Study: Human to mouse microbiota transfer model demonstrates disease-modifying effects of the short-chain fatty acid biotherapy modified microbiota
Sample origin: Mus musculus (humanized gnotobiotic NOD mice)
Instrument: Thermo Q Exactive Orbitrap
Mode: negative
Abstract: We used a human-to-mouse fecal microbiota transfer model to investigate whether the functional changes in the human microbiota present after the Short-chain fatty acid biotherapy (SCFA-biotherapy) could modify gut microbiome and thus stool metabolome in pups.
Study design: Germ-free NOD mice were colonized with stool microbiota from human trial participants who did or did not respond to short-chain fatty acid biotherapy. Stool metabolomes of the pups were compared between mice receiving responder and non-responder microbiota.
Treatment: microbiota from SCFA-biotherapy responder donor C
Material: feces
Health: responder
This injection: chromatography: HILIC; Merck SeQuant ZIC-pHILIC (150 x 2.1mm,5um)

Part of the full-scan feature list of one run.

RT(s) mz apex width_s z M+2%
214 633.508 1.2e7 24 - -
214 162.023 6.1e6 23 - -
215 289.128 1.3e7 19 - -
216 299.259 5.0e7 29 - -
216 243.223 8.4e6 16 - -
216 279.191 7.6e6 18 - -
216 268.236 5.9e6 29 - -
216 595.493 3.0e6 9 - -
217 297.243 1.0e8 27 1 -
217 293.212 1.7e7 21 1 -
217 636.527 5.6e6 32 - -
217 342.265 3.9e6 18 - -
218 271.228 1.8e7 23 1 -
218 279.285 9.7e6 9 - -
218 501.173 8.6e6 23 - -
218 309.207 6.2e6 24 - -
218 553.319 4.4e6 16 - -
218 214.189 3.7e6 7 - -
219 279.181 1.3e7 4 - -
219 396.185 1.3e7 19 - -
219 279.274 9.9e6 7 - -
219 247.134 6.5e6 13 - -
219 569.313 4.5e6 22 - -
219 279.614 3.0e6 11 - -
219 279.294 7.4e6 12 - -
219 311.295 6.3e6 44 - -
220 313.238 7.3e7 20 1 -
220 394.169 2.1e7 19 1 -
220 199.170 1.5e7 16 - -
220 311.222 1.1e7 44 - -
220 567.298 9.0e6 24 - -
220 249.149 4.6e6 11 - -
220 281.207 4.0e6 26 - -
220 381.156 3.0e6 9 - -
221 322.275 6.7e6 31 - -
221 634.512 6.5e6 31 - -
221 351.160 4.4e6 21 - -
221 507.272 4.0e6 9 - -
221 269.212 3.9e6 14 - -
222 486.224 8.7e6 18 - -
